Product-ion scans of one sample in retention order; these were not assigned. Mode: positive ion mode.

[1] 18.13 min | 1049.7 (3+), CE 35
967.8 156
989.1 122
992.3 215
994.9 346
997.1 178
1013.4 164
1014.4 172
1015.3 250
1016.3 229
1018.5 514
1021.9 284
1024.4 584
1025.5 160
1027.9 999
1028.8 268
1034.1 492
1034.8 124
1436.7 168

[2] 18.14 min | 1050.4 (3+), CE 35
949.7 231
989.8 142
992.8 140
995.6 141
1003.6 220
1009.9 221
1013.0 261
1015.7 349
1019.4 476
1022.7 448
1025.1 416
1028.6 999
1029.5 149
1034.8 209
1035.5 154
1437.3 135
1438.2 272
1492.8 147

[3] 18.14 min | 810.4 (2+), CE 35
666.0 174
680.0 575
722.6 131
736.5 999
737.5 92
780.0 27
788.0 210
788.9 43
793.1 86
793.8 30
994.4 28
1065.5 99
1066.5 41
1164.5 141
1165.5 91
1166.6 32
1221.5 106
1222.6 28

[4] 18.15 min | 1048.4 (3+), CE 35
969.2 187
994.6 245
1002.3 150
1011.6 166
1014.7 278
1015.8 211
1018.0 547
1021.5 702
1024.0 377
1027.4 999
1029.9 236
1031.4 155
1033.5 296
1378.6 223
1435.8 199
1453.5 200
1488.4 149
1491.2 168

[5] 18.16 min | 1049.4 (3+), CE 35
961.7 152
968.2 127
989.0 127
992.1 277
994.8 252
997.7 222
1003.0 148
1012.9 151
1015.1 296
1018.3 458
1021.7 367
1024.2 749
1027.8 999
1033.9 264
1034.5 192
1460.3 144
1461.3 129
1491.3 183

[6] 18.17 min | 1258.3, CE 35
958.2 547
1230.3 999

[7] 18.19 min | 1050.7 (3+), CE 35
989.9 180
993.3 144
995.7 364
1001.8 144
1003.6 163
1010.3 139
1013.6 198
1015.7 195
1016.5 164
1017.1 153
1019.3 831
1022.8 526
1025.1 454
1028.1 171
1028.9 999
1032.5 158
1035.0 535
1438.1 223

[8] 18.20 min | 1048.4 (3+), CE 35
951.9 116
957.9 196
973.3 152
989.1 123
991.2 118
992.0 118
994.9 472
996.9 149
1015.0 172
1015.8 148
1018.1 302
1022.1 249
1023.9 524
1027.7 999
1033.8 319
1436.2 115
1460.5 115
1491.9 124

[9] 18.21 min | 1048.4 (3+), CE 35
966.8 151
988.4 146
994.4 197
996.6 115
1002.1 150
1005.6 120
1008.6 223
1011.5 171
1015.7 260
1017.8 477
1021.5 327
1023.6 450
1027.2 999
1030.8 159
1033.2 287
1033.9 157
1369.0 115
1378.4 126

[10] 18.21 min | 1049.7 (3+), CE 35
971.9 106
980.1 116
992.3 113
993.4 109
995.1 243
1001.5 104
1012.9 192
1015.3 287
1016.4 141
1018.5 558
1022.2 446
1024.5 375
1025.8 103
1028.1 999
1029.0 109
1034.3 422
1379.7 144
1491.8 190

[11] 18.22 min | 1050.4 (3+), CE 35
976.2 101
995.3 268
1001.7 119
1003.7 148
1012.9 122
1015.4 300
1018.9 523
1022.1 199
1023.0 331
1024.8 368
1025.6 112
1028.5 999
1029.2 189
1031.6 123
1034.7 393
1379.7 140
1437.7 213
1492.3 129

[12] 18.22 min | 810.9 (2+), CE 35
666.0 238
680.0 999
680.9 97
722.6 268
728.0 64
736.3 976
737.1 901
788.0 384
792.7 56
793.5 153
994.4 65
1065.5 132
1066.4 102
1164.5 286
1165.5 215
1166.6 51
1221.6 131
1222.4 83

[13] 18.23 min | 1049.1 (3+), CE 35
988.7 170
994.6 259
1003.0 160
1008.7 192
1012.0 182
1014.7 334
1016.2 176
1017.4 152
1018.1 332
1021.9 279
1024.0 595
1027.5 999
1028.2 617
1030.6 207
1033.9 466
1378.7 186
1436.5 166
1460.3 161

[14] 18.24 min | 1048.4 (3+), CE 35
952.1 165
967.1 170
973.0 356
986.0 213
992.8 215
994.3 527
1011.9 290
1015.5 281
1017.7 349
1021.5 745
1023.7 564
1027.3 999
1030.7 302
1033.4 368
1321.6 185
1334.7 212
1435.9 392
1459.6 219

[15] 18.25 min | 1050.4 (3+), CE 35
995.3 409
996.1 215
1001.5 199
1009.6 252
1013.3 197
1015.7 608
1016.7 276
1018.8 545
1019.5 320
1022.7 636
1024.8 564
1028.2 615
1028.8 999
1032.1 188
1034.7 638
1437.7 428
1461.5 232
1492.5 208

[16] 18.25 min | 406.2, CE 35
156.3 13
259.1 999
284.9 22
308.1 11
313.1 14
331.1 12
388.2 57

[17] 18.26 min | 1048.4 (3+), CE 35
969.6 192
973.4 256
989.1 165
994.6 282
1002.5 199
1006.3 222
1011.2 232
1012.2 396
1014.4 207
1015.4 292
1018.0 397
1021.7 648
1023.7 297
1027.2 400
1027.8 999
1033.6 351
1436.3 204
1491.2 272

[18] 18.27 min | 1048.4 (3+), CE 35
974.9 102
988.6 98
994.3 167
1000.2 110
1002.2 100
1014.4 146
1015.4 101
1017.9 307
1020.8 115
1021.6 266
1023.5 346
1025.1 149
1027.2 999
1033.3 283
1378.1 102
1436.2 118
1488.2 177
1490.7 118

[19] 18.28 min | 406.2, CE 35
156.2 12
259.1 999
277.0 23
284.9 14
308.1 11
313.2 14
331.1 11
388.1 59

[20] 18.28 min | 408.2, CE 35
159.2 22
162.1 154
259.2 26
260.2 37
261.3 130
262.1 272
279.1 999
333.2 77
390.1 34

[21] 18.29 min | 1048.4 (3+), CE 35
989.1 150
994.7 412
996.8 113
1002.5 273
1009.0 151
1011.6 211
1012.6 136
1014.3 339
1018.0 534
1019.9 118
1021.7 507
1024.0 475
1027.7 999
1033.8 383
1347.2 116
1378.4 165
1436.3 138
1491.1 200

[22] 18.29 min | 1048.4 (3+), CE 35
963.5 151
969.2 180
973.4 159
992.0 121
994.3 202
1011.7 315
1014.3 194
1015.2 137
1017.8 276
1021.4 310
1023.6 305
1027.3 999
1028.0 158
1030.9 205
1033.1 222
1033.8 135
1435.7 176
1491.0 153

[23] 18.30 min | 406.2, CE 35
156.1 15
259.1 999
277.1 18
285.1 22
308.2 16
313.1 15
388.2 74

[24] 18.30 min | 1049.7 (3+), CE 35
976.3 121
988.9 120
994.8 269
995.5 213
1002.8 108
1013.2 117
1014.7 124
1015.4 139
1016.2 149
1018.3 354
1018.9 322
1022.2 453
1024.4 536
1027.3 109
1028.2 999
1033.8 181
1034.5 165
1491.8 215

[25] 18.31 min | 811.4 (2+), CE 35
666.2 116
667.1 39
680.3 522
681.4 35
722.8 108
723.5 38
728.0 65
736.9 999
737.9 45
788.5 164
793.6 98
995.5 56
1066.4 46
1164.5 84
1165.5 177
1166.5 40
1221.8 47
1222.6 63

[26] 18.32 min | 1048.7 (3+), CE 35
957.6 140
973.0 135
983.1 134
988.5 136
992.0 127
994.7 206
1000.4 199
1014.3 239
1018.2 253
1019.3 122
1021.4 497
1023.8 202
1027.4 999
1030.4 210
1033.1 172
1033.9 251
1375.1 120
1491.0 137

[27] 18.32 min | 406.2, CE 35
156.2 14
259.2 999
277.0 35
284.9 21
308.1 14
313.1 19
331.1 16
388.2 74

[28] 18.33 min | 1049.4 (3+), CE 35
958.0 136
967.4 148
973.3 145
975.8 185
992.2 278
994.8 344
1001.0 161
1012.6 142
1015.3 203
1016.2 179
1018.3 628
1022.0 458
1022.6 160
1024.1 650
1027.9 999
1034.0 605
1379.0 273
1436.5 265

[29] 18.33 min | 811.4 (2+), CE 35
666.2 146
680.2 536
681.0 137
722.7 121
723.4 35
736.7 999
737.4 242
788.5 183
793.1 66
793.9 61
1065.4 52
1066.5 60
1164.6 116
1165.6 160
1166.6 41
1221.6 42
1222.5 69
1223.6 41

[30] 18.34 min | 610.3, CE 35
195.1 168
196.2 47
224.1 36
236.2 86
237.1 43
365.2 79
366.2 147
368.3 101
369.2 97
397.2 697
398.3 987
436.1 111
437.1 107
448.2 879
449.2 999
577.4 113
578.3 349
592.4 55

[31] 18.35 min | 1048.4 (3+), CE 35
969.5 136
973.0 127
983.4 131
993.2 97
994.4 205
1006.9 96
1008.7 163
1012.7 154
1014.6 252
1015.6 264
1017.9 475
1021.6 346
1023.7 412
1025.0 155
1027.5 999
1033.4 384
1435.9 162
1491.4 100

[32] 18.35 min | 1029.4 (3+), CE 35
952.2 87
954.0 168
965.7 130
969.5 115
973.1 154
975.8 480
991.4 106
997.0 124
999.2 150
1002.8 351
1008.7 999
1012.2 134
1014.6 175
1379.1 100
1408.1 132
1431.0 95
1431.9 85
1463.0 193

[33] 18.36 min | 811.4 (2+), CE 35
666.2 137
679.8 146
680.5 511
722.8 118
727.9 46
736.7 999
737.4 262
788.2 185
789.0 67
793.3 61
794.0 55
1065.5 56
1066.5 68
1164.5 118
1165.5 186
1166.6 40
1221.6 57
1222.6 65

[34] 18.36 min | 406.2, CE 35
156.2 14
179.1 12
259.1 999
277.0 46
284.9 21
308.2 12
313.1 19
331.2 13
388.1 110

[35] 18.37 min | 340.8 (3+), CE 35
292.8 11
315.7 30
316.7 10
325.6 232
331.6 55
396.9 28
402.8 41
438.3 76
447.4 54
452.1 59
452.9 31
461.4 999
475.2 56
475.9 22

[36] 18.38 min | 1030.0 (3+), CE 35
952.0 116
963.5 85
966.4 84
967.7 69
970.3 76
973.0 70
975.7 324
986.1 105
995.9 80
999.3 153
1002.7 397
1008.6 999
1014.7 257
1341.1 71
1350.3 79
1407.7 201
1431.8 154
1462.6 310

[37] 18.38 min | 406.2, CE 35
156.2 13
259.1 999
277.0 46
285.0 22
308.2 17
313.0 18
331.1 13
388.2 124

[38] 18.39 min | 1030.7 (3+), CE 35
970.2 196
973.6 197
975.8 214
976.5 193
997.3 151
999.6 118
1002.7 207
1003.3 307
1009.1 999
1009.8 182
1012.4 107
1015.1 329
1015.8 189
1350.3 118
1351.1 119
1408.8 240
1445.8 122
1454.5 138

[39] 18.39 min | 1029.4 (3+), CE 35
931.0 164
938.7 144
954.1 161
956.3 137
963.2 152
973.0 195
975.1 414
998.7 315
1002.4 557
1005.9 158
1007.8 238
1008.5 999
1010.1 140
1014.2 204
1378.5 133
1407.1 150
1427.6 135
1462.2 301

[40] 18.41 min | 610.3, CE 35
195.1 184
196.1 62
236.3 92
365.2 116
366.2 113
368.2 99
369.3 84
397.3 791
398.2 999
435.4 33
436.2 112
437.2 121
448.2 848
449.3 952
577.2 113
578.2 367
592.2 40
593.3 41

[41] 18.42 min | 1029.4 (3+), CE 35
946.4 134
952.3 239
954.2 145
960.3 171
963.9 143
975.6 540
981.8 242
996.6 279
999.3 392
1002.2 199
1003.0 515
1008.5 999
1009.2 302
1010.4 135
1012.3 184
1014.6 549
1407.5 204
1462.8 475

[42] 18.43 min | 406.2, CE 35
179.2 10
210.2 12
259.1 999
277.0 65
285.0 20
308.2 15
313.0 21
330.8 11
388.1 135

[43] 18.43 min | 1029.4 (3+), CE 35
951.7 181
953.8 103
963.2 118
969.1 145
973.0 131
975.2 333
981.6 117
992.6 140
998.9 320
1002.3 529
1008.2 999
1012.2 122
1014.4 264
1349.8 134
1407.1 175
1431.3 181
1459.3 122
1462.3 193

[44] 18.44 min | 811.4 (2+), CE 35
666.2 159
667.0 51
679.9 175
680.5 483
722.7 125
728.0 51
736.3 200
737.0 999
737.9 46
788.3 177
788.9 58
793.2 46
794.0 91
1066.4 90
1164.6 96
1165.6 190
1166.5 68
1222.5 99

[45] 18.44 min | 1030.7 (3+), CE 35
968.3 145
973.0 147
974.0 160
976.0 538
976.7 211
997.1 263
999.6 279
1002.5 224
1003.2 494
1005.7 178
1008.6 568
1009.2 999
1013.1 167
1015.0 390
1350.6 189
1408.1 146
1409.1 197
1463.2 171

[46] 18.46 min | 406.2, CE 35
156.2 16
179.2 13
259.1 999
277.0 73
285.0 31
308.2 11
313.0 19
331.0 12
388.1 131

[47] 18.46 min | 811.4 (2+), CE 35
666.2 134
667.0 41
680.4 526
722.7 103
723.5 60
728.0 66
736.3 108
737.0 999
788.2 107
788.9 62
793.5 71
1065.4 40
1066.5 76
1164.4 41
1165.4 143
1166.4 50
1221.5 31
1222.6 69

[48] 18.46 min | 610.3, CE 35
195.1 161
196.2 52
224.2 31
236.2 82
365.2 84
366.2 106
368.2 85
369.3 122
397.2 607
398.2 947
436.2 127
437.1 105
448.2 623
449.2 999
577.3 73
578.3 389
592.3 43
593.3 35

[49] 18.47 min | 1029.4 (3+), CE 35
952.1 113
954.4 137
969.4 255
975.5 275
996.1 111
997.1 137
999.2 142
1002.2 201
1003.0 339
1005.7 95
1008.4 999
1011.9 127
1014.4 284
1349.7 132
1422.7 97
1431.2 109
1462.0 108
1462.6 92

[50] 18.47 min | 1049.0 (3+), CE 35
938.2 145
957.9 135
973.4 149
991.7 226
994.7 304
1010.5 194
1014.5 366
1015.6 178
1018.1 402
1021.3 256
1022.3 232
1023.8 646
1027.6 999
1030.9 146
1033.5 401
1407.9 138
1435.6 139
1491.2 175

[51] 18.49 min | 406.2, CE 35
156.2 16
259.1 999
277.1 68
285.0 22
308.2 13
313.0 28
331.1 13
388.1 138

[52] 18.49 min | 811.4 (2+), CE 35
666.2 137
666.9 45
680.2 476
680.9 186
722.4 38
723.1 106
728.1 77
736.8 999
737.5 278
788.4 194
793.7 119
1065.5 60
1066.5 82
1164.5 85
1165.5 177
1166.5 43
1221.6 47
1222.6 69

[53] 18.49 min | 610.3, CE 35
195.1 162
196.1 57
236.2 89
365.2 71
366.3 146
367.8 42
368.5 48
369.3 69
397.3 468
398.2 985
436.2 73
437.1 112
448.2 625
449.3 999
577.1 41
578.2 327
592.2 72
593.3 36

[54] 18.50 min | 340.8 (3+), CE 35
301.9 22
315.7 16
325.6 253
331.6 70
396.9 41
402.6 32
411.6 12
438.4 83
447.2 38
447.8 11
452.4 87
461.3 999
475.2 70
475.9 24

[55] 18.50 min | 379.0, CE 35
310.0 292
310.9 999

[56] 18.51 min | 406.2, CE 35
156.2 11
179.2 13
259.1 999
277.2 50
285.1 14
308.2 11
313.1 19
331.1 13
388.1 151

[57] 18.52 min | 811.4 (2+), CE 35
666.3 142
666.9 45
680.2 451
680.9 160
722.9 173
727.8 43
736.7 999
737.4 268
788.5 181
793.6 84
995.5 45
1065.6 52
1066.5 79
1164.6 86
1165.5 158
1166.5 53
1222.5 62
1223.6 38

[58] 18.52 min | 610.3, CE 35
174.2 34
192.3 31
195.2 170
196.3 63
236.3 80
365.3 90
366.2 101
368.2 72
369.3 87
397.2 613
398.2 999
436.2 136
437.2 102
448.1 619
449.2 979
577.4 83
578.3 314
592.2 53

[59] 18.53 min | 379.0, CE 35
310.0 303
311.0 999

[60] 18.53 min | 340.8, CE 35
118.3 23
181.3 12
250.3 11
260.1 11
283.3 16
292.8 49
295.2 36
302.0 65
308.1 93
310.8 11
312.1 11
315.7 108
316.4 65
319.9 13
323.2 36
325.7 999
326.7 35
331.6 385

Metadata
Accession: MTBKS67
